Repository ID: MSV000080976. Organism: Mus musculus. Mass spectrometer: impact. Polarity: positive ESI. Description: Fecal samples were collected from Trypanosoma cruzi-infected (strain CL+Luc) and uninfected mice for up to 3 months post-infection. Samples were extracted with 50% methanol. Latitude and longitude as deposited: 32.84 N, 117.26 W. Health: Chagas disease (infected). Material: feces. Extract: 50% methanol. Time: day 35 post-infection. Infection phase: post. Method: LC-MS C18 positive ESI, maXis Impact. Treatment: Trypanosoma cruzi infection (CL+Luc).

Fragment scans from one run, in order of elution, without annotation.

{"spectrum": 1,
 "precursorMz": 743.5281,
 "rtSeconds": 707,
 "peaks": [[175.138, 4], [409.269, 5], [438.292, 5], [447.294, 6], [467.310, 8], [496.332, 6], [505.337, 5], [525.354, 5], [563.377, 4], [621.419, 5], [679.462, 5], [725.498, 24], [725.833, 23], [726.169, 12], [726.500, 5], [737.502, 6], [740.174, 64], [740.509, 100], [740.843, 67], [741.178, 36], [741.514, 15], [741.849, 4]]}

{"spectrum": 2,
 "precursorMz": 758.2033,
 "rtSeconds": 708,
 "peaks": [[117.098, 53], [157.130, 29], [175.138, 47], [186.128, 28], [233.178, 28], [373.243, 30], [389.252, 35], [402.264, 32], [409.271, 27], [431.280, 46], [433.280, 29], [438.290, 54], [447.295, 42], [460.304, 27], [467.311, 57], [489.324, 53], [491.320, 29], [496.328, 38], [505.337, 34], [525.353, 32], [547.367, 39], [549.362, 31], [563.379, 28], [607.403, 27], [621.417, 28], [665.447, 33], [679.455, 35], [723.487, 35], [737.503, 37], [740.171, 36], [740.509, 49], [754.850, 72], [755.184, 100], [755.519, 68], [755.853, 45], [756.494, 29]]}

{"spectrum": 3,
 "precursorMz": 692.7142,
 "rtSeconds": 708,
 "peaks": [[99.088, 5], [117.097, 4], [133.092, 4], [157.128, 5], [175.139, 4], [381.239, 5], [409.265, 5], [417.263, 5], [431.280, 4], [432.272, 5], [439.279, 4], [446.284, 4], [467.310, 5], [468.305, 5], [482.318, 5], [496.330, 6], [497.824, 4], [512.329, 4], [525.349, 4], [547.368, 4], [554.368, 4], [555.364, 5], [563.369, 5], [583.397, 5], [591.387, 4], [613.401, 4], [621.409, 7], [678.209, 4], [678.460, 4], [679.460, 4], [689.201, 7], [689.458, 15], [689.711, 7], [689.957, 4], [690.455, 6], [692.713, 100]]}

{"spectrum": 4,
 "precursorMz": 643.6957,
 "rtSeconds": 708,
 "peaks": [[117.094, 36], [351.230, 27], [380.241, 23], [396.248, 23], [409.269, 28], [410.260, 24], [438.293, 45], [447.301, 23], [461.290, 23], [467.312, 50], [482.314, 24], [483.305, 26], [489.321, 28], [496.334, 49], [518.346, 29], [519.339, 27], [525.357, 50], [525.849, 30], [548.358, 32], [554.374, 44], [554.866, 23], [583.398, 22], [599.886, 22], [621.418, 24], [628.408, 24], [640.410, 100], [640.916, 62], [641.421, 64], [641.921, 30]]}

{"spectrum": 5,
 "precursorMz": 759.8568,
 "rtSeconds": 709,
 "peaks": [[117.097, 5], [175.139, 3], [373.240, 3], [380.250, 3], [389.254, 4], [402.261, 3], [409.270, 5], [431.284, 5], [431.786, 3], [433.280, 4], [438.289, 5], [447.293, 4], [460.305, 4], [460.805, 3], [467.311, 5], [467.815, 3], [489.323, 4], [489.827, 3], [491.320, 3], [496.331, 4], [496.836, 2], [518.345, 4], [518.846, 2], [525.353, 4], [547.367, 4], [563.376, 3], [576.388, 3], [605.409, 3], [607.402, 2], [665.441, 2], [679.460, 3], [723.488, 4], [737.502, 4], [740.178, 3], [740.509, 3], [759.857, 100]]}

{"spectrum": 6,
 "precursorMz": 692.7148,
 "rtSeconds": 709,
 "peaks": [[117.098, 7], [175.139, 7], [380.249, 4], [410.267, 6], [424.278, 6], [439.286, 5], [446.283, 4], [467.315, 5], [467.817, 4], [475.309, 4], [482.315, 4], [489.317, 4], [496.330, 6], [497.326, 5], [504.329, 5], [511.334, 4], [511.840, 4], [525.352, 7], [555.368, 5], [563.374, 5], [569.382, 5], [584.389, 5], [621.410, 5], [657.440, 4], [678.453, 4], [681.454, 4], [689.211, 10], [689.457, 10], [689.713, 12], [690.463, 4], [692.715, 100]]}

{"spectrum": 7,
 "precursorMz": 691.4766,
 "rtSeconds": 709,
 "peaks": [[117.097, 39], [133.090, 21], [177.116, 20], [233.177, 21], [389.237, 19], [395.257, 20], [438.287, 20], [447.288, 20], [467.315, 24], [468.300, 23], [475.308, 26], [496.327, 25], [497.322, 20], [504.325, 18], [511.334, 19], [525.362, 20], [540.357, 26], [555.368, 18], [584.385, 22], [612.415, 24], [656.183, 20], [670.954, 36], [671.194, 21], [671.440, 19], [688.711, 20], [688.959, 42], [689.205, 65], [689.456, 100], [689.711, 43], [691.470, 33]]}

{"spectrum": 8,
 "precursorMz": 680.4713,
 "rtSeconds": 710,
 "peaks": [[117.098, 9], [133.090, 9], [175.141, 12], [381.242, 8], [409.268, 8], [438.288, 12], [447.291, 8], [453.289, 8], [467.310, 11], [504.329, 11], [519.835, 9], [525.847, 10], [526.339, 8], [533.857, 8], [554.372, 7], [563.375, 8], [577.375, 14], [591.393, 7], [620.411, 10], [667.196, 11], [667.444, 13], [677.214, 11], [677.411, 39], [677.459, 23], [677.710, 12], [677.953, 54], [678.207, 100], [678.456, 82], [678.706, 32], [678.959, 14], [680.467, 13]]}

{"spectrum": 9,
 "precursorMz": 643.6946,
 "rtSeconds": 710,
 "peaks": [[117.098, 29], [175.137, 27], [351.228, 26], [371.239, 25], [409.269, 37], [410.261, 23], [438.292, 42], [438.789, 42], [447.287, 38], [454.284, 26], [454.787, 28], [460.304, 26], [467.313, 46], [467.820, 23], [475.305, 23], [483.310, 29], [489.320, 37], [489.822, 25], [496.331, 49], [497.337, 29], [518.340, 28], [525.353, 34], [548.357, 23], [554.372, 32], [554.870, 30], [595.366, 32], [621.418, 32], [628.415, 23], [640.413, 100], [640.909, 80], [641.413, 76], [641.928, 24]]}

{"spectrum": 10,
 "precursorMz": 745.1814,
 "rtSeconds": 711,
 "peaks": [[117.098, 4], [157.109, 2], [175.138, 3], [186.130, 3], [313.203, 2], [351.230, 2], [371.245, 2], [380.249, 4], [389.253, 4], [409.270, 7], [409.772, 2], [438.292, 9], [438.793, 4], [447.296, 6], [467.311, 8], [467.815, 4], [496.333, 8], [496.834, 4], [505.337, 4], [525.354, 7], [525.855, 4], [554.374, 5], [554.873, 3], [563.377, 4], [583.393, 4], [621.420, 5], [679.461, 6], [680.466, 2], [725.499, 12], [725.835, 16], [726.169, 8], [726.505, 4], [737.503, 7], [738.506, 2], [741.510, 3], [745.181, 100]]}

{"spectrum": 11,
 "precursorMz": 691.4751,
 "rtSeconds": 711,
 "peaks": [[99.088, 36], [117.097, 51], [133.092, 40], [157.127, 33], [351.228, 39], [389.253, 45], [409.271, 51], [431.280, 47], [438.287, 36], [446.787, 33], [447.283, 36], [467.312, 40], [475.306, 38], [496.330, 43], [496.835, 43], [511.331, 35], [518.344, 33], [525.356, 34], [526.346, 35], [533.355, 39], [584.389, 38], [670.955, 49], [671.453, 35], [679.459, 36], [688.964, 38], [689.216, 66], [689.461, 100], [689.714, 44]]}

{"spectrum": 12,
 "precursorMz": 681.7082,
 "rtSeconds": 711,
 "peaks": [[117.098, 3], [133.092, 4], [175.136, 3], [177.118, 3], [381.239, 4], [388.242, 4], [403.254, 3], [410.259, 4], [424.276, 3], [431.285, 3], [460.304, 4], [467.311, 4], [475.308, 4], [483.309, 3], [504.327, 4], [511.336, 3], [526.349, 4], [554.375, 4], [555.362, 4], [562.367, 4], [666.943, 3], [667.195, 3], [667.439, 4], [677.951, 5], [678.203, 15], [678.452, 15], [678.707, 8], [678.958, 5], [679.421, 3], [679.463, 5], [681.708, 100]]}

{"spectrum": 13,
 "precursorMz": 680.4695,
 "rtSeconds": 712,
 "peaks": [[99.088, 22], [117.097, 24], [175.135, 19], [233.181, 20], [389.245, 19], [409.270, 20], [417.267, 17], [431.283, 24], [445.282, 17], [446.793, 17], [467.304, 17], [468.306, 25], [475.306, 25], [482.319, 28], [504.331, 19], [512.332, 18], [525.349, 20], [526.339, 21], [533.358, 21], [541.352, 18], [548.351, 19], [555.370, 21], [599.389, 17], [642.438, 17], [677.219, 24], [677.411, 93], [677.464, 43], [677.952, 82], [678.206, 92], [678.448, 100], [678.707, 63], [678.956, 29], [680.469, 39]]}

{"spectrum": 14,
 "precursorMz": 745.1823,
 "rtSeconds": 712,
 "peaks": [[99.088, 2], [117.098, 4], [157.128, 2], [175.139, 3], [186.129, 3], [233.180, 2], [313.203, 2], [351.229, 3], [380.251, 4], [389.255, 5], [409.271, 8], [409.772, 3], [438.293, 8], [438.794, 3], [447.296, 6], [467.312, 7], [467.816, 4], [496.334, 7], [496.835, 4], [505.339, 5], [525.354, 6], [525.856, 3], [554.376, 5], [554.878, 2], [563.377, 4], [583.395, 3], [583.893, 2], [621.421, 4], [679.462, 5], [680.465, 2], [725.501, 8], [725.836, 10], [726.173, 6], [737.506, 7], [738.510, 3], [745.183, 100]]}

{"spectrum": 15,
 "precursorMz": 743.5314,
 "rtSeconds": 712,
 "peaks": [[117.098, 27], [157.128, 14], [175.139, 22], [186.129, 17], [233.180, 13], [380.248, 26], [389.254, 28], [409.271, 37], [409.772, 17], [438.291, 41], [438.794, 23], [447.295, 35], [467.314, 49], [467.814, 16], [496.333, 45], [496.834, 21], [505.337, 27], [525.357, 31], [525.856, 16], [554.374, 23], [554.876, 17], [563.378, 24], [583.399, 17], [612.418, 12], [621.419, 28], [679.463, 32], [725.503, 27], [725.835, 40], [726.170, 19], [737.506, 37], [738.508, 14], [740.178, 63], [740.510, 100], [740.844, 52], [741.180, 36], [741.513, 16]]}

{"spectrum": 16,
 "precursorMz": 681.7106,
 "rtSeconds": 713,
 "peaks": [[117.097, 4], [133.092, 5], [144.086, 3], [175.139, 4], [380.251, 3], [389.253, 5], [395.259, 3], [409.274, 3], [410.259, 3], [417.264, 3], [438.291, 3], [439.281, 3], [447.290, 4], [461.292, 3], [482.316, 3], [489.324, 4], [504.328, 4], [512.332, 3], [519.340, 3], [526.338, 4], [533.348, 4], [540.360, 3], [562.370, 3], [569.377, 3], [577.380, 3], [621.419, 3], [678.211, 8], [678.452, 11], [678.702, 4], [678.958, 4], [679.466, 5], [681.710, 100]]}

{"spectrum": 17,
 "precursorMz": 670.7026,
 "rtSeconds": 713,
 "peaks": [[117.098, 4], [388.242, 4], [396.255, 3], [424.278, 5], [438.292, 4], [446.291, 6], [447.290, 4], [449.273, 4], [453.296, 6], [467.315, 4], [468.308, 4], [475.307, 5], [482.318, 4], [496.328, 3], [497.324, 4], [504.331, 4], [511.342, 5], [526.344, 5], [533.354, 5], [540.360, 4], [547.364, 3], [548.356, 4], [555.369, 5], [591.390, 4], [656.188, 5], [656.439, 6], [666.948, 4], [667.202, 28], [667.447, 23], [667.701, 17], [667.972, 4], [668.129, 3], [670.704, 100]]}

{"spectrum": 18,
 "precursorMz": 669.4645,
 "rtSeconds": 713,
 "peaks": [[117.098, 7], [158.970, 8], [226.956, 16], [380.246, 8], [395.253, 7], [402.264, 8], [410.261, 8], [439.292, 7], [460.303, 8], [467.307, 9], [468.302, 7], [475.309, 11], [482.316, 7], [497.319, 8], [498.317, 7], [511.336, 7], [555.368, 8], [583.896, 7], [656.192, 7], [665.960, 32], [666.207, 35], [666.397, 6], [666.460, 49], [666.708, 31], [666.950, 63], [667.199, 100], [667.453, 70], [667.701, 43], [667.949, 14]]}

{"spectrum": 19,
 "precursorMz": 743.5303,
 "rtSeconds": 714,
 "peaks": [[117.098, 39], [157.127, 22], [175.139, 36], [233.181, 23], [313.203, 23], [351.230, 23], [380.250, 45], [389.254, 45], [409.272, 60], [409.772, 27], [438.291, 76], [438.794, 33], [447.295, 71], [467.313, 76], [467.813, 39], [496.333, 71], [496.835, 41], [505.338, 57], [525.354, 60], [525.855, 29], [554.375, 46], [563.378, 49], [583.395, 29], [621.419, 54], [679.462, 61], [680.463, 22], [725.500, 42], [725.836, 39], [726.168, 27], [737.505, 70], [738.507, 24], [740.177, 54], [740.244, 24], [740.510, 100], [740.846, 56], [741.178, 28]]}

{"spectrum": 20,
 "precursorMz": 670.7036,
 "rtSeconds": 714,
 "peaks": [[117.097, 3], [157.128, 3], [389.248, 4], [403.255, 3], [405.245, 3], [409.269, 3], [424.275, 4], [438.290, 4], [439.282, 4], [446.286, 3], [453.292, 4], [460.301, 3], [461.291, 3], [468.302, 4], [475.309, 4], [482.313, 3], [489.320, 5], [504.331, 4], [511.337, 4], [519.338, 3], [554.374, 3], [562.374, 4], [569.380, 3], [577.376, 3], [655.935, 3], [656.446, 4], [666.940, 5], [667.201, 14], [667.449, 14], [667.701, 11], [667.789, 4], [667.948, 5], [668.129, 3], [670.702, 100]]}

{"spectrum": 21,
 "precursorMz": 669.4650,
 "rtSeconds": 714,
 "peaks": [[158.969, 8], [175.137, 11], [226.956, 33], [389.253, 9], [395.255, 9], [438.292, 12], [446.285, 9], [467.309, 12], [468.303, 8], [496.337, 10], [496.830, 9], [497.330, 9], [504.328, 14], [504.833, 8], [518.345, 8], [525.359, 11], [548.358, 15], [554.373, 10], [562.371, 11], [569.372, 11], [584.385, 9], [620.418, 9], [665.956, 34], [666.212, 53], [666.461, 59], [666.713, 31], [666.949, 76], [667.119, 11], [667.199, 100], [667.448, 70], [667.702, 35], [667.786, 9], [667.954, 21]]}

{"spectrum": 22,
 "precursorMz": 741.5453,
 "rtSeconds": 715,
 "peaks": [[117.097, 44], [157.111, 21], [157.127, 27], [175.139, 42], [186.130, 33], [233.179, 25], [313.201, 27], [351.230, 34], [371.244, 25], [380.252, 68], [380.751, 30], [389.253, 66], [409.271, 85], [409.771, 32], [438.292, 99], [438.794, 45], [447.296, 75], [467.313, 100], [467.814, 51], [496.333, 86], [496.836, 44], [505.337, 56], [525.352, 77], [525.857, 46], [554.375, 56], [554.879, 29], [563.378, 60], [583.395, 36], [583.896, 26], [612.416, 27], [621.422, 58], [679.462, 70], [680.466, 23], [737.505, 75], [738.508, 33], [739.995, 29]]}

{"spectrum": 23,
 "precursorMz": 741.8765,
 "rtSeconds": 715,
 "peaks": [[99.087, 23], [117.097, 43], [157.109, 23], [157.127, 25], [175.138, 38], [186.130, 26], [313.203, 29], [351.228, 28], [371.245, 24], [380.250, 64], [380.751, 27], [389.254, 57], [409.270, 84], [409.770, 31], [438.290, 100], [438.792, 42], [447.295, 75], [467.312, 97], [467.813, 41], [496.332, 88], [496.834, 47], [505.335, 54], [525.354, 75], [525.853, 33], [554.373, 56], [554.875, 31], [563.377, 50], [583.395, 40], [612.418, 23], [621.418, 51], [679.462, 65], [680.463, 25], [737.502, 80], [738.507, 36], [740.175, 48], [740.246, 32]]}

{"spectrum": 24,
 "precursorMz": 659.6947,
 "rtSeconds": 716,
 "peaks": [[99.087, 3], [117.097, 3], [133.092, 3], [381.242, 4], [388.249, 3], [395.257, 3], [402.261, 3], [409.269, 4], [417.269, 3], [429.281, 3], [446.288, 3], [453.294, 4], [467.313, 4], [490.318, 3], [496.331, 3], [504.332, 3], [511.335, 4], [511.834, 3], [533.348, 3], [554.376, 3], [569.378, 3], [583.397, 3], [627.423, 3], [645.183, 4], [645.430, 3], [655.936, 5], [656.191, 30], [656.441, 31], [656.690, 18], [656.943, 10], [657.184, 3], [657.436, 3], [659.694, 100]]}

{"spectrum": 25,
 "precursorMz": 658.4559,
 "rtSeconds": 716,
 "peaks": [[117.096, 7], [313.199, 6], [380.244, 8], [389.250, 8], [391.233, 6], [409.275, 8], [417.272, 6], [438.289, 8], [439.282, 6], [447.289, 7], [467.313, 6], [467.810, 9], [482.315, 9], [489.324, 7], [504.330, 6], [505.335, 6], [511.334, 9], [512.334, 6], [525.355, 7], [525.857, 8], [554.366, 11], [554.874, 7], [563.374, 8], [621.415, 6], [651.433, 7], [655.940, 64], [656.130, 9], [656.192, 100], [656.443, 96], [656.691, 45], [656.942, 24]]}

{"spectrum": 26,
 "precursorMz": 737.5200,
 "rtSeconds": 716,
 "peaks": [[87.051, 22], [99.087, 22], [115.081, 30], [117.097, 71], [157.112, 21], [157.127, 37], [175.139, 74], [186.131, 38], [226.957, 19], [233.179, 40], [331.210, 18], [351.227, 31], [380.250, 43], [389.254, 62], [409.272, 70], [409.769, 23], [438.292, 83], [438.791, 25], [447.295, 100], [467.310, 60], [467.812, 35], [496.334, 56], [496.837, 32], [505.338, 74], [525.353, 47], [525.854, 27], [554.372, 46], [563.378, 66], [583.396, 26], [612.411, 29], [621.421, 56], [622.421, 25], [679.462, 68], [680.466, 22], [718.234, 20], [735.453, 29]]}

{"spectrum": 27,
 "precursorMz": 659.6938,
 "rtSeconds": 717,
 "peaks": [[157.130, 3], [175.136, 3], [388.247, 3], [409.269, 4], [417.271, 3], [419.262, 3], [438.292, 6], [446.287, 3], [447.293, 3], [453.298, 5], [467.309, 5], [482.321, 3], [483.308, 3], [496.328, 3], [504.334, 4], [511.336, 5], [525.355, 3], [525.858, 3], [526.854, 3], [533.349, 5], [540.364, 3], [554.373, 5], [562.371, 5], [583.398, 4], [613.401, 5], [645.184, 3], [645.432, 3], [655.943, 4], [656.190, 23], [656.439, 22], [656.692, 14], [656.948, 7], [657.196, 5], [657.437, 3], [659.696, 100]]}

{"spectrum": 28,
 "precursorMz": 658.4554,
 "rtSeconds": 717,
 "peaks": [[117.097, 10], [175.139, 11], [226.955, 10], [313.203, 9], [367.227, 9], [380.245, 12], [381.240, 9], [389.248, 9], [409.772, 12], [438.290, 12], [447.292, 11], [453.297, 14], [467.305, 12], [475.308, 13], [482.313, 10], [496.331, 11], [496.831, 9], [505.340, 9], [511.337, 14], [525.349, 9], [525.851, 11], [554.373, 12], [583.395, 11], [584.386, 9], [591.387, 10], [598.401, 9], [612.411, 9], [621.416, 11], [628.415, 9], [653.405, 10], [655.940, 98], [656.191, 100], [656.444, 81], [656.695, 48], [656.945, 30]]}

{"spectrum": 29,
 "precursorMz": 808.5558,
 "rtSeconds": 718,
 "peaks": [[87.051, 3], [99.087, 3], [117.097, 4], [175.138, 4], [388.249, 2], [409.270, 4], [417.270, 3], [438.293, 4], [438.797, 3], [446.292, 3], [447.294, 3], [467.307, 2], [475.308, 4], [482.317, 4], [496.337, 4], [504.327, 3], [505.334, 3], [525.857, 3], [533.350, 4], [533.855, 2], [554.372, 3], [562.369, 2], [620.414, 3], [621.421, 3], [737.502, 3], [744.844, 3], [745.177, 4], [745.513, 3], [753.500, 3], [759.523, 7], [759.857, 9], [760.196, 5], [760.519, 3], [788.875, 3], [795.541, 3], [808.554, 100]]}

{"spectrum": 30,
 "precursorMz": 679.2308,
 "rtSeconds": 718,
 "peaks": [[117.098, 15], [175.140, 15], [233.179, 15], [381.236, 15], [389.248, 15], [409.267, 16], [431.280, 18], [438.291, 17], [446.287, 19], [447.293, 24], [467.312, 34], [467.812, 16], [489.322, 20], [496.332, 32], [496.835, 24], [504.330, 16], [505.333, 15], [525.350, 30], [554.373, 23], [563.372, 15], [570.377, 17], [583.403, 15], [591.394, 17], [659.442, 36], [659.691, 56], [659.945, 36], [660.195, 20], [677.212, 19], [677.409, 100], [677.705, 15]]}

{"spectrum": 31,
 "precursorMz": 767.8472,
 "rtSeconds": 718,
 "peaks": [[226.955, 5], [744.846, 100], [745.181, 97], [745.516, 71], [745.850, 45], [746.181, 16], [746.523, 6], [764.193, 29], [764.528, 46], [764.863, 34], [765.195, 20], [765.520, 10]]}

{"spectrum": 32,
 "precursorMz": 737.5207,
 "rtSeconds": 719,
 "peaks": [[87.052, 27], [99.088, 32], [108.093, 32], [115.083, 37], [117.097, 99], [157.109, 31], [157.128, 43], [175.138, 57], [186.129, 41], [233.180, 38], [313.202, 26], [351.230, 29], [371.243, 29], [380.250, 65], [389.254, 74], [409.270, 78], [409.771, 23], [429.285, 23], [438.292, 100], [438.793, 30], [447.296, 85], [467.311, 77], [467.814, 30], [496.335, 61], [496.834, 25], [505.336, 86], [525.355, 52], [525.856, 26], [554.375, 56], [563.380, 75], [583.395, 38], [612.417, 25], [621.420, 77], [622.423, 25], [679.463, 67], [735.451, 35]]}

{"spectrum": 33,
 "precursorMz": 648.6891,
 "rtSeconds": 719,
 "peaks": [[172.113, 4], [175.130, 3], [255.159, 4], [345.212, 4], [371.246, 3], [389.254, 4], [409.263, 4], [438.296, 6], [446.290, 3], [447.296, 4], [467.312, 4], [475.307, 4], [487.329, 4], [496.329, 4], [518.346, 3], [518.843, 5], [519.335, 4], [525.351, 3], [525.857, 3], [554.373, 4], [569.386, 4], [583.397, 4], [634.419, 4], [644.930, 7], [645.183, 49], [645.435, 54], [645.509, 4], [645.686, 42], [645.933, 19], [646.188, 9], [646.428, 12], [646.927, 9], [648.690, 100]]}

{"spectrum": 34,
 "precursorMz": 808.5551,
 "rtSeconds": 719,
 "peaks": [[87.051, 3], [99.087, 3], [117.097, 5], [157.127, 2], [175.139, 3], [380.250, 3], [388.248, 2], [409.275, 3], [417.265, 4], [438.292, 4], [446.287, 3], [447.290, 3], [467.310, 4], [475.309, 4], [496.329, 3], [504.330, 4], [505.333, 2], [525.351, 3], [533.348, 4], [540.361, 2], [554.375, 3], [562.370, 3], [591.389, 3], [620.414, 2], [621.418, 3], [649.439, 2], [679.461, 3], [737.507, 5], [745.185, 3], [745.518, 2], [759.523, 5], [759.856, 6], [760.193, 4], [760.533, 2], [795.544, 3], [808.556, 100]]}

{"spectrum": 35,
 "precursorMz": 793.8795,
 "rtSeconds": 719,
 "peaks": [[99.088, 4], [117.097, 5], [157.128, 3], [175.139, 4], [233.178, 3], [380.248, 3], [389.252, 3], [395.254, 5], [409.272, 4], [424.274, 3], [438.294, 3], [447.294, 3], [453.295, 4], [467.309, 5], [467.805, 3], [482.319, 4], [496.330, 4], [505.336, 3], [511.337, 6], [525.356, 3], [540.358, 4], [540.859, 3], [569.377, 3], [598.396, 4], [679.462, 3], [737.498, 4], [744.847, 15], [745.182, 21], [745.515, 13], [745.857, 6], [767.514, 4], [774.201, 6], [774.536, 7], [774.865, 3], [790.206, 3], [793.880, 100]]}

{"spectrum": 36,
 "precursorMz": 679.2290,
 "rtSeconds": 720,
 "peaks": [[117.099, 19], [175.139, 23], [380.250, 22], [389.249, 17], [393.216, 19], [409.268, 34], [417.268, 17], [424.274, 19], [431.274, 18], [438.293, 37], [438.790, 17], [447.298, 18], [467.313, 20], [467.810, 21], [489.320, 22], [496.328, 31], [505.338, 23], [518.348, 23], [525.355, 34], [533.348, 19], [554.374, 41], [583.400, 25], [606.409, 17], [612.415, 17], [612.914, 17], [621.412, 19], [659.445, 47], [659.697, 45], [659.946, 42], [660.196, 30], [677.409, 100]]}

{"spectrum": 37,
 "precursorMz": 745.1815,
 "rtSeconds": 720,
 "peaks": [[117.097, 4], [157.109, 2], [175.138, 3], [186.129, 3], [233.179, 2], [313.203, 2], [351.230, 3], [371.245, 2], [380.250, 5], [380.752, 2], [389.254, 5], [409.270, 7], [409.771, 3], [438.291, 8], [438.793, 4], [447.295, 6], [467.311, 8], [467.814, 4], [496.333, 7], [496.835, 4], [505.338, 5], [525.353, 6], [525.854, 3], [554.373, 5], [554.876, 3], [563.377, 5], [583.394, 3], [583.897, 2], [612.417, 2], [621.420, 4], [622.424, 2], [679.460, 6], [680.466, 2], [737.503, 6], [738.507, 2], [745.182, 100]]}

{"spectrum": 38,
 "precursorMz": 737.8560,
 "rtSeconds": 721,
 "peaks": [[99.087, 25], [115.082, 31], [117.098, 81], [157.110, 30], [157.127, 37], [175.138, 70], [186.129, 37], [233.180, 48], [313.202, 32], [331.214, 25], [351.229, 37], [371.243, 33], [380.251, 65], [389.254, 69], [409.270, 95], [429.287, 22], [438.290, 92], [438.792, 36], [447.296, 91], [467.312, 100], [467.811, 38], [496.333, 91], [496.838, 37], [505.336, 89], [525.352, 69], [525.856, 30], [554.374, 65], [554.875, 24], [563.378, 89], [583.395, 32], [612.413, 23], [621.419, 68], [622.422, 23], [679.461, 81], [680.465, 23], [735.444, 25]]}

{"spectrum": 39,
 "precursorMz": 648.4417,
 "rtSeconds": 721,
 "peaks": [[117.098, 4], [409.272, 4], [431.282, 4], [438.791, 4], [447.297, 4], [453.298, 6], [460.302, 5], [467.311, 5], [505.332, 4], [518.346, 3], [519.346, 4], [525.353, 4], [540.356, 3], [547.365, 3], [554.363, 5], [577.383, 5], [583.402, 5], [583.893, 3], [612.416, 4], [621.418, 5], [634.179, 6], [644.935, 19], [645.184, 32], [645.435, 41], [645.688, 22], [645.934, 6], [646.427, 8], [646.933, 7], [648.439, 100]]}

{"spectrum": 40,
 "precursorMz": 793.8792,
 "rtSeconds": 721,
 "peaks": [[99.087, 3], [117.096, 3], [157.129, 4], [175.139, 3], [366.234, 4], [389.253, 2], [409.269, 5], [409.774, 3], [424.274, 5], [438.293, 4], [453.299, 6], [467.312, 3], [467.815, 2], [482.316, 5], [482.819, 3], [496.333, 3], [496.837, 3], [505.337, 2], [511.336, 3], [511.840, 2], [540.351, 4], [554.377, 3], [569.378, 3], [598.396, 3], [621.419, 3], [679.458, 3], [737.499, 4], [744.849, 15], [745.181, 15], [745.514, 11], [745.851, 6], [746.189, 3], [767.512, 3], [774.529, 3], [791.542, 3], [793.880, 100]]}
